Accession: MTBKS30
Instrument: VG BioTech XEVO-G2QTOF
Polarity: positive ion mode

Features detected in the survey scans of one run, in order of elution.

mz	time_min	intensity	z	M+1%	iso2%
165.982	12.91	7.2e2	-	-	-
160.982	12.91	4.3e2	-	-	-
181.978	12.91	1.9e2	-	-	-
257.915	12.91	1.8e2	-	-	-
354.840	12.91	3.1e2	-	-	-
243.885	12.91	1.8e2	-	-	-
178.988	12.91	1.8e2	-	-	-
284.912	12.92	4.2e2	-	-	-
229.933	12.92	2.7e2	-	-	-
258.914	12.92	2.6e2	-	-	-
255.916	12.92	2.4e2	-	-	-
160.985	12.92	2.1e2	-	-	-
125.962	12.92	1.9e2	-	-	-
283.914	12.92	1.8e2	-	-	-
242.980	12.92	1.6e2	-	-	-
144.982	12.93	4.1e2	-	-	-
149.933	12.93	1.3e2	-	-	-
256.916	12.93	5.7e2	-	-	-
111.983	12.93	2.1e2	-	-	-
111.518	12.93	1.3e2	-	-	-
143.040	12.94	4.9e2	-	-	-
149.988	12.94	4.1e2	-	-	-
284.908	12.94	4.0e2	-	-	-
125.965	12.94	1.4e2	-	-	-
195.991	12.94	4.2e2	-	-	-
146.980	12.94	2.3e2	-	-	-
102.014	12.95	3.0e2	-	-	-
109.021	12.95	3.0e2	-	-	-
90.505	12.96	3.4e2	-	-	-
186.981	12.96	3.0e2	-	-	-
153.961	12.96	1.5e2	-	-	-
98.984	12.96	1.4e2	-	-	-
140.992	12.96	2.3e2	-	-	-
230.944	12.96	1.6e2	-	-	-
111.521	12.97	3.2e2	-	-	-
172.956	12.97	2.4e2	-	-	-
242.983	12.97	2.1e2	-	-	-
102.010	12.97	2.1e2	-	-	-
90.508	12.97	1.9e2	-	-	-
282.913	12.98	3.9e2	-	-	-
254.917	12.98	3.0e2	-	-	-
183.986	12.98	2.4e2	-	-	-
156.964	12.98	1.8e2	-	-	-
108.023	12.98	1.6e2	-	-	-
199.026	12.98	1.3e2	-	-	-
110.521	12.99	5.2e2	-	-	-
143.037	12.99	3.3e2	-	-	-
242.886	12.99	2.7e2	-	-	-
181.980	12.99	2.6e2	-	-	-
183.978	12.99	2.4e2	-	-	-
156.992	12.99	2.1e2	-	-	-
98.512	13.00	3.3e2	-	-	-
180.987	13.00	2.2e2	-	-	-
90.006	13.00	2.1e2	-	-	-
137.964	13.00	1.8e2	-	-	-
140.997	13.00	1.8e2	-	-	-
188.958	13.00	1.5e2	-	-	-
153.957	13.00	1.4e2	-	-	-
154.966	13.01	4.3e2	-	-	-
111.986	13.01	2.2e2	-	-	-
193.929	13.01	2.2e2	-	-	-
90.502	13.03	1.4e2	-	-	-
137.988	13.03	1.4e2	-	-	-
155.994	13.03	1.3e2	-	-	-
137.960	13.03	1.3e2	-	-	-
200.995	13.03	1.3e2	-	-	-
147.931	13.06	1.6e2	-	-	-
169.966	13.07	5.4e2	-	-	-
159.966	13.07	3.5e2	-	-	-
223.992	13.08	1.6e2	-	-	-
178.993	13.08	1.4e2	-	-	-
147.969	13.08	1.3e2	-	-	-
156.967	13.09	4.2e2	-	-	-
139.961	13.09	2.9e2	-	-	-
114.970	13.09	2.2e2	-	-	-
241.880	13.10	2.8e2	-	-	-
172.953	13.10	1.7e2	-	-	-
91.504	13.10	1.6e2	-	-	-
181.975	13.10	1.6e2	-	-	-
187.959	13.10	1.6e2	-	-	-
199.986	13.12	3.5e2	-	-	-
200.971	13.12	1.3e2	-	-	-
182.964	13.13	3.4e2	-	-	-
155.992	13.13	1.5e2	-	-	-
139.990	13.13	1.4e2	-	-	-
171.993	13.14	8.2e2	1	11	-
202.951	13.14	4.7e2	-	-	-
170.467	13.14	1.5e2	-	-	-
193.935	13.15	1.4e2	-	-	-
199.990	13.15	3.8e2	-	-	-
169.963	13.15	3.6e2	-	-	-
156.960	13.15	2.0e2	-	-	-
287.889	13.15	1.5e2	-	-	-
145.929	13.20	1.6e2	-	-	-
234.953	13.20	1.6e2	-	-	-
115.965	13.21	1.9e2	-	-	-
138.479	13.21	1.7e2	-	-	-
148.978	13.21	1.3e2	-	-	-
219.926	13.22	1.5e2	-	-	-
199.982	13.24	2.1e2	-	-	-
